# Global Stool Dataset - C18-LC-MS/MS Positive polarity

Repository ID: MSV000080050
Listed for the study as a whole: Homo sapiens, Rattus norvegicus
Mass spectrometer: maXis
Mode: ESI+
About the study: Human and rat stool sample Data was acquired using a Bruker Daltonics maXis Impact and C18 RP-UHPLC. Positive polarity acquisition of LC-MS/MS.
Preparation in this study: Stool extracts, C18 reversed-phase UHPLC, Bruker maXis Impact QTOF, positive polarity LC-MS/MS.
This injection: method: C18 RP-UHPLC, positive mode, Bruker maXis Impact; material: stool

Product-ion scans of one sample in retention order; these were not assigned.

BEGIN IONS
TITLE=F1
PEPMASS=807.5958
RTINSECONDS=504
357.2878 5
413.2768 20
414.2799 7
415.2934 100
416.2963 26
417.2984 5
433.3034 12
434.3079 4
END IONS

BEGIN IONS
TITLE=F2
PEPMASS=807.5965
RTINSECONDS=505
357.2880 4
411.2594 4
412.2614 3
413.2773 89
414.2802 30
415.2933 100
416.2955 27
417.2974 5
433.3049 12
434.3065 6
END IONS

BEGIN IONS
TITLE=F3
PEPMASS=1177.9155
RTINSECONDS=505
155.0745 10
173.0854 3
205.1128 4
339.2783 9
357.2885 100
358.2928 32
359.2976 5
373.2823 3
375.2979 21
376.3034 5
393.3081 4
785.6129 9
786.6154 6
END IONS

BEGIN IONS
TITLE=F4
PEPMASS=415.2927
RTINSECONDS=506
107.0896 6
109.1038 12
119.0885 61
133.1026 8
135.0827 11
147.1209 6
159.1221 7
161.1020 6
161.1378 8
163.1501 7
185.1406 7
213.1716 6
215.1878 7
235.1779 5
255.2191 8
337.2581 7
355.2718 10
357.2911 12
358.2955 5
413.2789 100
413.3425 7
415.2919 33
END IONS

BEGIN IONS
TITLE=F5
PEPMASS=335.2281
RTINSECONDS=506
83.0008 6
107.0532 11
117.0731 7
119.0895 6
121.1164 7
132.0906 6
140.1161 6
149.0651 7
155.1016 6
159.1232 6
163.1115 7
163.1471 8
203.1121 6
211.1540 12
231.8585 6
263.1763 7
269.1943 7
278.1548 7
287.1779 6
318.2701 7
327.7369 7
335.2276 100
END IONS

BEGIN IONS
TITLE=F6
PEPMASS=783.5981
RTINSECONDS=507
147.1208 3
195.1421 4
213.1683 3
215.1827 4
221.1576 5
229.1984 3
235.1756 4
247.1757 4
319.2484 5
321.2660 4
337.2611 39
338.2651 7
339.2749 11
355.2727 95
356.2762 29
357.2883 100
358.2915 27
359.2929 5
371.2689 3
373.2837 57
374.2867 13
375.2958 7
END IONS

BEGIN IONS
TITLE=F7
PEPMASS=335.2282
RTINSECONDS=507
73.9451 7
91.0708 7
95.0882 7
104.0127 8
111.0844 7
117.0709 11
145.1151 7
147.0515 7
147.1166 10
159.0899 7
160.9809 7
167.0470 8
168.1097 8
193.1261 7
225.1221 7
225.1769 10
227.1116 9
247.1329 7
255.2100 7
267.1532 8
319.2516 9
335.2274 100
END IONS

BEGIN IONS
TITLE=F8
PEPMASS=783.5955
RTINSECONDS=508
181.1255 3
195.1411 3
215.1855 4
221.1574 4
229.1985 4
243.2153 3
247.1761 3
309.2700 4
321.2634 5
325.2645 5
337.2601 14
339.2768 13
355.2710 32
356.2756 9
357.2876 100
358.2908 29
371.2668 14
372.2739 4
373.2837 24
374.2871 7
375.3007 4
END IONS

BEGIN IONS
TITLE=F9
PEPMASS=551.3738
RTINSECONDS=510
126.0931 5
136.1151 29
180.1064 100
181.1084 14
259.1875 16
260.1904 5
301.2002 3
305.1945 6
426.2865 7
END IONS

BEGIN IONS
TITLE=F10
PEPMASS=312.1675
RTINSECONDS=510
103.0566 7
112.0792 8
115.0564 6
121.0674 6
131.0535 28
138.0975 7
141.0731 74
142.0762 13
151.1037 6
155.0490 5
161.0658 7
164.1107 5
169.0678 100
170.0712 15
197.0638 19
198.0661 5
199.0792 23
200.0806 7
227.0753 42
228.0795 12
229.0826 6
253.1624 5
END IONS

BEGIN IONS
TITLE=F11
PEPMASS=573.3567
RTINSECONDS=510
133.1024 7
146.0608 14
148.0763 24
149.0821 7
155.0735 13
184.1013 7
202.0881 100
203.0915 15
283.1846 12
284.1898 6
286.2047 6
315.1751 99
316.1793 24
327.1745 37
375.1621 6
391.2474 6
425.2790 5
449.2692 6
451.1931 6
571.3026 9
571.4355 5
573.3585 17
END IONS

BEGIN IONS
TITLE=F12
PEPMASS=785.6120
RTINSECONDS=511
133.1058 4
141.0940 3
147.1190 3
155.0706 8
175.1464 3
195.1436 6
215.1820 4
221.1600 4
243.2141 5
321.2680 5
337.2590 4
339.2754 10
340.2774 6
349.2080 4
355.2716 12
356.2734 7
357.2873 100
358.2903 25
359.2920 6
371.2651 6
372.2672 4
373.2812 4
END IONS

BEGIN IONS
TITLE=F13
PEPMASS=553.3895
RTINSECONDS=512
126.0937 6
134.1013 3
136.1149 30
138.0943 4
180.1055 100
181.1090 13
259.1871 8
261.2029 5
265.1873 3
305.1972 4
426.2882 6
END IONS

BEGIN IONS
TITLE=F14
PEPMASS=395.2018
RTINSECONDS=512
86.9231 14
95.0504 13
96.0459 13
96.0909 13
99.0451 21
109.1029 24
125.0638 20
133.1065 15
135.0854 17
137.0635 22
155.0727 100
173.0856 27
175.1513 19
191.0991 13
199.1556 15
203.0994 13
268.9819 13
285.1465 15
351.1740 20
355.1892 14
373.2335 17
379.3217 14
END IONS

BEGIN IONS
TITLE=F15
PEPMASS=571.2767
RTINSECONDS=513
131.0931 14
149.0977 24
155.0722 100
161.1339 20
173.0827 26
173.1009 15
202.0870 21
225.7545 14
260.1363 21
275.1128 17
303.1655 18
315.1787 17
327.1285 15
327.1678 21
347.1714 14
382.1944 14
409.2718 20
539.2659 14
568.2648 18
569.2991 35
569.3528 27
569.3713 24
END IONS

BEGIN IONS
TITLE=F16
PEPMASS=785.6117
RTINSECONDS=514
155.0768 6
161.1365 6
166.0918 6
173.0825 7
181.1292 7
187.1498 5
195.1454 5
221.1546 7
243.1760 5
321.2635 10
339.2788 8
340.2791 8
342.1731 6
355.2691 10
356.2822 6
357.2877 100
358.2915 27
359.2942 6
373.2845 9
375.2950 8
393.2766 6
606.4211 6
END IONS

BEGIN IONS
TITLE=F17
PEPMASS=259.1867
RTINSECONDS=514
108.0827 37
122.0998 49
123.1053 19
134.1005 62
135.1088 24
136.1139 26
138.0930 20
174.1002 22
186.0851 24
187.1258 42
188.1102 48
199.1407 28
200.0968 40
201.1034 36
215.1245 100
229.1377 52
229.1670 20
230.1458 63
231.1510 28
242.1580 49
244.1651 21
259.1875 73
END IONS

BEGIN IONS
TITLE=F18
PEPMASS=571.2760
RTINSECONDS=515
95.0878 14
109.0314 14
133.1022 17
149.1335 16
155.0752 100
165.1255 15
168.1059 16
180.1091 14
199.1556 16
202.0923 20
207.1247 14
267.2016 14
315.1724 42
325.1865 17
327.1707 16
510.3795 15
551.2830 18
556.3679 14
569.2899 17
569.3501 18
569.3621 15
569.4288 16
END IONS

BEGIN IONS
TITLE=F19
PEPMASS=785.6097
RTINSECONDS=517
111.0486 8
120.0834 8
130.0699 8
136.0749 7
141.0563 8
155.0724 9
163.1510 7
173.0861 8
221.1529 10
303.2451 7
329.1846 8
339.2768 20
340.2759 11
355.2718 18
357.2870 100
358.2924 31
373.2694 8
374.2782 9
455.3134 7
457.3403 10
459.3578 11
623.4254 9
END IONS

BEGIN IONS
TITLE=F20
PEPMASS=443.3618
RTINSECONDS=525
109.1057 46
123.1188 23
133.1088 33
145.0985 21
147.1212 23
149.0999 100
151.0813 66
161.1345 22
165.0949 69
166.0983 20
175.1545 30
183.1221 22
185.1319 21
189.1725 23
191.1122 28
201.1364 23
221.1602 19
243.1490 28
273.2301 19
291.2373 23
441.2667 49
443.3597 23
END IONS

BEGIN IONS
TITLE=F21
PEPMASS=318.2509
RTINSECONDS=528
105.0724 19
107.0522 33
119.0880 18
121.1044 16
129.0742 9
133.0704 17
145.1053 11
147.0879 9
149.1711 9
150.0659 10
155.1331 9
157.1101 10
165.0912 9
169.1057 11
189.0864 9
189.1629 10
199.1498 13
213.1989 10
233.1492 13
261.1855 9
299.2085 10
318.2511 100
END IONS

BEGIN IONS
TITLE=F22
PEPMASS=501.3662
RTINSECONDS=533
137.0994 8
145.1062 9
161.1328 9
168.1108 6
175.1511 8
187.1517 8
188.1501 8
189.1645 11
201.1680 6
229.1631 7
260.1378 7
279.2108 7
315.2059 6
353.2198 6
381.2907 6
427.3188 6
469.3713 7
484.3348 7
485.3739 6
498.2955 8
499.3654 8
501.3673 100
END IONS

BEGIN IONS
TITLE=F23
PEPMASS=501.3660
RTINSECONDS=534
109.1062 11
121.1033 8
138.1065 6
143.0842 10
145.1039 9
147.0828 9
159.1226 12
163.1542 7
171.1174 8
173.1407 6
185.1409 7
210.1391 6
221.1496 7
223.1743 6
238.1440 6
260.9958 6
329.2671 6
337.2716 7
377.3255 6
439.3092 7
499.3509 9
501.3670 100
END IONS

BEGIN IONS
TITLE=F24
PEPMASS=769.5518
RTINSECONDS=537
113.0600 11
141.0568 12
165.0948 11
205.1261 14
213.1204 9
259.1205 11
315.1795 9
328.1624 16
330.1833 11
423.3376 19
572.4274 9
590.4329 100
591.4356 36
608.4490 57
609.4468 24
610.4420 11
626.4518 22
627.4525 11
715.5295 21
716.5284 9
733.5370 14
734.5402 9
END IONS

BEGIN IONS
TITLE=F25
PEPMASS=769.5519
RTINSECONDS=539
109.0695 12
141.0577 17
155.0762 29
165.0953 21
173.0839 13
180.1041 12
205.1276 12
217.1309 16
229.1386 14
317.2202 12
417.2770 13
425.3356 12
499.0225 13
590.4335 100
590.5499 14
591.4362 47
608.4448 22
609.4514 13
626.4548 23
642.4449 13
715.5273 31
733.5253 26
END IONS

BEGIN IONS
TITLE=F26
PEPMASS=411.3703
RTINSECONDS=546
95.0902 6
99.0566 7
109.1076 6
121.1048 9
123.1192 10
133.1072 11
135.1256 6
137.0596 7
145.1083 15
148.8572 7
149.0992 100
150.1010 18
155.0755 14
173.0835 7
173.1370 9
174.1075 17
175.1141 22
189.1305 44
199.1507 7
203.1466 14
323.2300 6
411.3737 7
END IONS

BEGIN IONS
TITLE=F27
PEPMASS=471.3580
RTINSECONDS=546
119.0892 23
121.1038 47
133.1046 26
135.1198 38
145.1043 25
147.1180 24
149.0980 22
159.1204 28
161.1358 49
163.1496 27
165.0931 27
175.1516 41
177.1661 25
187.1523 100
189.1676 63
191.1447 23
191.1842 24
201.1677 55
213.1670 23
215.1844 30
219.1790 24
407.3384 26
END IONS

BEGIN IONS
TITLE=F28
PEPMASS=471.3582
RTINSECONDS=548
107.0884 53
121.1051 38
131.0851 31
133.1042 32
145.1046 29
147.1193 28
149.0998 34
149.1350 32
159.1187 32
161.1366 47
163.1519 27
165.0938 34
171.1240 26
175.1547 31
177.1681 27
185.1385 30
187.1518 94
189.1682 47
201.1689 100
215.1841 27
219.1760 33
407.3450 32
END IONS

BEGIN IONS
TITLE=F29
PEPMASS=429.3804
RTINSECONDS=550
105.0745 7
121.1031 6
137.0920 5
149.0992 100
149.1336 5
150.1004 18
155.0755 6
159.1189 7
161.1346 6
165.0949 11
166.0997 5
174.1069 7
175.1150 20
189.1304 92
190.1347 7
191.1368 9
203.1460 16
231.1815 5
251.1819 6
255.2160 7
331.2715 5
427.2462 5
END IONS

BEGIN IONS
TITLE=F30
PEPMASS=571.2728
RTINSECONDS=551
111.0839 15
121.0765 13
125.0618 19
155.0739 100
167.0714 12
173.0809 39
174.1467 12
211.1254 12
211.1514 12
237.1876 12
255.1804 14
268.1927 20
287.1092 13
289.1742 16
312.2336 14
346.1772 12
347.1977 12
418.0491 14
425.2655 12
494.3572 13
569.2950 25
569.3502 12
END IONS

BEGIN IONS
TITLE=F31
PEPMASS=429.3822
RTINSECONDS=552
121.1050 7
135.1179 4
137.0998 4
145.0634 3
145.1030 5
147.1194 6
149.0999 100
150.1033 13
151.0791 4
152.0832 4
163.1150 4
165.0947 8
173.1379 3
174.1043 3
175.1154 11
175.1494 5
176.1199 5
177.1689 5
189.1320 37
190.1353 4
203.1504 9
411.3708 4
END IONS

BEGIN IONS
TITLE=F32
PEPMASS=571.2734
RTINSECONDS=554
119.0793 15
125.0612 17
137.0620 21
140.0733 17
147.1281 26
155.0720 100
159.0683 20
173.0835 24
179.0762 14
189.1655 14
205.1040 20
260.1712 15
263.2008 23
301.1817 15
309.1053 15
318.7765 16
321.2407 17
406.3264 14
432.3170 19
490.6720 15
569.2807 18
569.4333 16
END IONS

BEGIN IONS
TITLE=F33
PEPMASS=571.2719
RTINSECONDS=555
125.0596 25
127.0763 21
141.0586 29
155.0733 100
156.0778 23
159.0673 20
173.0819 20
230.1111 15
233.2001 17
275.1799 17
278.2263 17
311.1980 16
334.1646 15
343.2269 28
353.3082 17
389.1807 15
393.2341 15
419.9530 17
464.2546 16
494.1933 18
523.2562 20
569.3949 17
END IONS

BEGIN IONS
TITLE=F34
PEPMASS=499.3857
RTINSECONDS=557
61.9232 7
123.1058 7
165.0920 17
177.1647 12
195.1331 8
203.1485 7
245.1617 6
263.1829 10
277.2127 7
299.2042 7
330.1363 6
337.2721 7
365.2554 6
385.3115 11
415.3234 14
440.1170 7
469.3759 19
470.3775 19
481.3498 10
497.2513 6
497.3595 19
499.3855 100
END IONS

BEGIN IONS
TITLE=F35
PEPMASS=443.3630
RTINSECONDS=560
107.0871 17
135.1197 16
137.0973 18
145.1110 27
147.1209 22
149.0991 35
159.1192 21
161.1338 19
165.0936 100
166.0983 16
173.1358 17
176.1529 15
177.1677 16
180.1062 15
189.1671 30
201.1700 19
211.1458 20
219.1749 16
299.1490 16
407.3334 16
425.3469 19
443.3639 67
END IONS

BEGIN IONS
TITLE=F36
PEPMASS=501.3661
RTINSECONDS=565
123.1240 6
131.0894 7
133.1047 6
138.0128 5
159.1200 12
161.0937 5
178.0638 6
187.1611 5
213.1520 5
222.0449 5
223.1779 10
229.1990 5
233.1547 8
235.1763 9
264.2722 9
265.1997 6
268.1439 5
337.2774 8
445.2781 5
466.3172 6
499.3831 25
501.3661 100
END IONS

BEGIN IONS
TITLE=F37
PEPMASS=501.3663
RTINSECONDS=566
107.0885 6
150.1500 6
167.0848 6
171.1211 6
175.1513 7
180.1063 9
190.1283 6
229.1602 8
239.1582 6
262.1655 6
272.8843 6
313.2598 6
347.2608 7
353.2687 9
407.3079 6
443.2626 7
467.2940 7
469.3787 9
482.3039 6
498.3632 8
499.3887 56
501.3649 100
END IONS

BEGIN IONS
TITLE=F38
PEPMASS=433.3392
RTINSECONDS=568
131.0878 18
135.1204 22
147.1191 62
149.1349 19
157.1038 17
159.1182 22
161.1340 27
165.0954 17
173.1365 31
185.1371 18
187.1606 16
199.1511 19
213.1682 22
253.1990 35
255.2162 100
256.2180 20
271.2112 54
273.2279 52
274.2318 19
397.3205 52
398.3217 24
415.3316 28
END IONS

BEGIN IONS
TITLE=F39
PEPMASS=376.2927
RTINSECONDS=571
95.0878 6
105.0730 7
107.0499 8
119.0899 6
123.0468 100
124.0523 8
133.0707 7
135.0774 5
135.1192 7
145.1063 5
147.0803 5
149.0635 15
149.1002 8
157.0700 6
163.0795 20
164.0922 5
224.1559 5
285.1881 6
303.2017 10
373.2655 5
374.2772 5
376.2921 21
END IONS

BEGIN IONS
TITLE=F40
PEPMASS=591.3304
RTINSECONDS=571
97.0674 8
137.1028 9
149.1312 9
163.1006 9
180.1061 62
181.1132 10
181.1434 7
239.1571 10
271.1495 14
273.1720 11
285.7939 7
287.1564 9
293.2118 15
299.1457 100
299.2156 7
300.1469 32
301.1616 32
308.1352 16
323.1634 11
344.1779 9
466.2518 11
588.4105 9
END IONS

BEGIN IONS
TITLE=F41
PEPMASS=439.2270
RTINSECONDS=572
97.0688 56
107.0889 76
109.1040 60
117.0773 63
119.0865 88
121.1061 100
135.0826 56
145.1070 54
147.1180 72
149.0991 80
150.1007 83
157.1049 56
159.1211 54
161.1368 61
165.0952 87
180.1059 56
199.1483 75
201.1630 52
203.1007 63
203.1855 68
205.1930 56
215.1835 69
END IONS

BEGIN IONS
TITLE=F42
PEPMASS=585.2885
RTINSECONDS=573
99.0445 14
125.0596 11
127.0773 22
141.0567 16
144.0796 10
155.0723 100
159.0693 14
173.1082 10
179.0919 10
180.1069 27
195.1555 11
205.1109 13
289.2082 12
298.3181 10
299.1465 16
301.1558 11
317.2205 18
343.2521 12
349.6826 11
364.1360 11
415.2659 13
427.1863 11
END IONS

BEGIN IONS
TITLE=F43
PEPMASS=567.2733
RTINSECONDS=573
105.0712 9
112.0793 12
155.0715 12
165.0937 11
173.1319 8
201.0580 8
227.1755 12
251.0769 13
293.2215 11
294.2184 14
338.1420 11
373.1254 10
395.2239 9
486.2028 14
521.2780 11
539.2811 22
540.2811 12
550.2666 8
565.2578 11
565.3553 9
565.3988 8
567.2752 100
END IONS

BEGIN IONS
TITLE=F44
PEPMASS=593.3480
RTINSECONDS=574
180.1057 45
181.1099 6
299.1457 6
301.1620 100
302.1648 21
END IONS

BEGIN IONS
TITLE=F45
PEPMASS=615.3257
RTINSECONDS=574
141.0567 9
148.0768 33
149.0773 6
155.0743 6
175.1161 6
180.1031 7
191.1087 6
202.0876 93
202.1217 5
203.0908 11
293.2116 8
301.1593 6
311.1440 20
312.1471 7
315.1750 100
316.1777 32
323.1409 8
327.1768 47
327.2389 5
328.1774 9
345.2450 12
615.3308 22
END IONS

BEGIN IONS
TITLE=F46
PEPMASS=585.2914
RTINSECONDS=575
99.0432 19
125.0640 23
127.0384 15
135.0401 14
143.0722 13
155.0729 100
156.0810 21
164.0745 16
173.0814 48
180.1118 16
267.2028 14
293.2189 19
299.1380 19
301.1564 32
302.0860 14
309.2484 23
313.2221 15
317.2123 43
319.2413 14
518.5615 15
537.1665 13
583.2687 13
END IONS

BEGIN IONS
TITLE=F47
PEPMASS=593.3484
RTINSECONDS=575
180.1058 40
181.1089 4
273.1658 3
301.1621 100
302.1647 21
END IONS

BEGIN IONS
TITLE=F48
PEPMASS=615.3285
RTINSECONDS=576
140.0920 4
148.0755 20
155.0742 9
161.1014 5
184.0788 5
202.0885 63
203.0903 15
311.1417 12
315.1240 5
315.1747 100
315.2246 8
316.1820 16
317.2177 8
319.2403 6
323.1444 5
327.1746 26
328.1834 9
343.2349 9
357.2757 5
597.4240 5
613.3515 4
615.3294 18
END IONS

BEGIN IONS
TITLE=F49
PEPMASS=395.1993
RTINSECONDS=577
53.9194 10
75.0409 10
95.0550 12
95.0858 12
99.0470 19
113.0589 11
120.0984 11
125.0589 35
127.0784 9
152.0702 9
155.0737 100
156.0753 15
171.1117 12
173.0865 21
198.9668 10
201.1711 10
215.0656 9
255.2150 10
272.1329 13
281.0682 11
349.1728 9
362.1769 10
END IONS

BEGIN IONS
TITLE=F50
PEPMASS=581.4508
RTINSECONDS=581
155.0757 34
169.1027 15
181.1235 21
199.0950 23
200.1436 14
231.1784 21
270.0808 14
272.2674 14
284.1394 15
289.0930 16
289.1592 17
290.1823 14
293.2149 27
311.2251 48
325.2391 16
326.6566 14
343.2280 18
360.7525 17
566.3739 20
569.2443 15
579.4227 21
581.4520 100
END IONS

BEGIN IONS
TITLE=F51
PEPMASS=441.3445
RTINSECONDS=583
95.0849 18
105.0724 21
119.0910 21
123.1230 23
135.1218 18
137.1010 18
147.1178 20
149.0993 100
151.0784 36
155.0718 18
159.1241 41
163.1135 20
165.0948 36
175.1517 31
179.1141 25
189.1316 18
189.1679 22
191.1128 51
199.1514 17
201.1677 20
229.2035 16
297.1339 19
END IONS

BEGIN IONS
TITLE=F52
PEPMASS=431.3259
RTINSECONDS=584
105.0740 21
113.0645 23
123.1198 25
139.0786 22
140.0849 21
147.1194 21
151.0778 25
161.1355 42
215.1846 30
237.1679 21
241.1980 31
251.1793 29
253.1994 50
255.2144 36
269.1935 49
271.2114 100
272.2130 28
287.2061 59
289.2287 34
397.3106 32
413.3106 26
429.3106 25
END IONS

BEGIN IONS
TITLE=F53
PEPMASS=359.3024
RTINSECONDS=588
95.0870 37
105.0713 17
107.0885 48
109.1038 45
121.1037 59
123.1206 16
133.1041 25
135.1198 86
147.1200 32
149.1351 100
161.1357 26
163.1506 51
175.1512 18
177.1311 18
177.1665 27
181.1257 16
189.1674 19
195.1411 26
203.1840 18
249.1898 24
323.2781 18
359.3014 44
END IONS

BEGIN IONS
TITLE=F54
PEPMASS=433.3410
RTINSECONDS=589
93.0711 6
135.0819 7
137.0636 13
147.1185 15
149.1002 6
149.1350 7
159.1207 6
161.1357 47
162.1390 7
165.0974 8
173.1346 7
177.0937 14
187.1482 6
199.1512 6
213.1669 7
225.1632 6
255.2165 40
256.2182 15
271.2102 6
273.2250 100
274.2309 21
415.3341 18
END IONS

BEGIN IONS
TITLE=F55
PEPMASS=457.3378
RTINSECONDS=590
107.0897 13
133.1042 18
135.1221 19
147.1199 21
149.0987 69
149.1354 29
150.1053 13
155.0830 15
163.1194 18
163.1519 16
165.0918 28
175.1508 30
187.1489 27
189.1654 23
201.1665 24
203.1849 27
205.1246 14
215.1806 27
221.1967 20
415.2652 14
439.3673 15
457.3386 100
END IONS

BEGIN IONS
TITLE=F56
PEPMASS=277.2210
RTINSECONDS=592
94.0766 8
121.0277 15
130.0760 7
131.0886 17
143.0896 6
147.1181 16
149.0275 100
149.1345 9
150.0327 7
155.0879 7
156.9973 7
175.1539 6
176.9961 6
180.1224 10
187.0248 7
190.1284 7
196.8665 6
209.0950 7
210.1124 6
217.1987 7
238.1922 7
271.1364 7
END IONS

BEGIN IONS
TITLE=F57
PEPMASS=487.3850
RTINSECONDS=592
109.1035 7
124.0469 5
137.1344 5
145.1018 5
147.0906 7
147.1183 11
161.1421 6
173.1369 7
175.1484 6
180.1010 5
187.1517 7
189.1730 7
199.9998 5
203.1817 10
209.1569 8
235.2806 5
260.0740 5
315.2361 5
381.3289 6
485.3198 6
485.3656 20
487.3836 100
END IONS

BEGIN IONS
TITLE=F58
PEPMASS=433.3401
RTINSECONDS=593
113.0612 9
135.1188 10
145.1042 14
147.1196 33
159.1194 14
161.1340 13
173.1345 16
177.0960 8
191.1091 7
253.2000 19
254.2049 7
255.2157 83
256.2205 17
271.2117 33
272.2157 9
273.2266 100
274.2296 20
289.2211 11
357.2837 7
415.3302 20
416.3317 10
433.3402 9
END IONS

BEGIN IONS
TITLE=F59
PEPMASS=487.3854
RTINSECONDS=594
109.0989 7
129.0783 5
149.0813 5
155.0657 5
159.0840 8
161.1304 5
177.1417 5
187.0385 5
189.1684 5
192.1043 6
193.1269 6
201.1654 5
227.1295 5
305.2040 5
322.2845 5
355.2668 6
369.2129 5
471.3438 5
484.3369 5
484.3836 5
485.3626 14
487.3871 100
END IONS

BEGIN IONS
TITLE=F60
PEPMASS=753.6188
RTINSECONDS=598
135.1196 9
149.1353 12
151.1142 4
163.1508 12
169.1253 4
177.1669 9
181.1256 5
191.1827 5
195.1412 12
209.1572 8
223.1728 5
235.1735 4
245.2309 5
249.1901 9
263.2057 9
277.2214 4
323.2794 14
341.2908 18
342.2942 5
359.3024 100
360.3053 28
361.3079 5
END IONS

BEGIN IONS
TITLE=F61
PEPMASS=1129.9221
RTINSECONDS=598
149.1348 3
195.1411 3
323.2801 4
341.2911 12
342.2939 3
359.3035 100
360.3058 22
END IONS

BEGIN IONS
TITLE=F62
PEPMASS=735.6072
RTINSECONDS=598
135.1190 10
149.1348 21
151.1150 6
163.1505 23
177.1670 9
189.1665 7
195.1414 14
203.1828 6
205.1622 6
209.1588 9
231.2165 9
237.1919 6
249.1897 12
263.2038 13
301.1473 10
323.2796 19
324.2778 6
341.2906 24
359.3019 100
360.3064 31
361.3081 6
455.3191 8
END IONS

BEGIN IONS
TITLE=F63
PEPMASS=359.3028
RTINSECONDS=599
95.0880 28
105.0722 19
107.0880 56
109.1037 47
119.0875 19
121.1037 50
133.1041 30
135.1198 100
147.1194 34
149.1354 87
151.1145 19
161.1349 19
163.1506 39
177.1305 23
177.1671 26
181.1248 19
189.1681 21
195.1409 34
209.1579 19
249.1893 23
263.2046 17
359.3008 48
END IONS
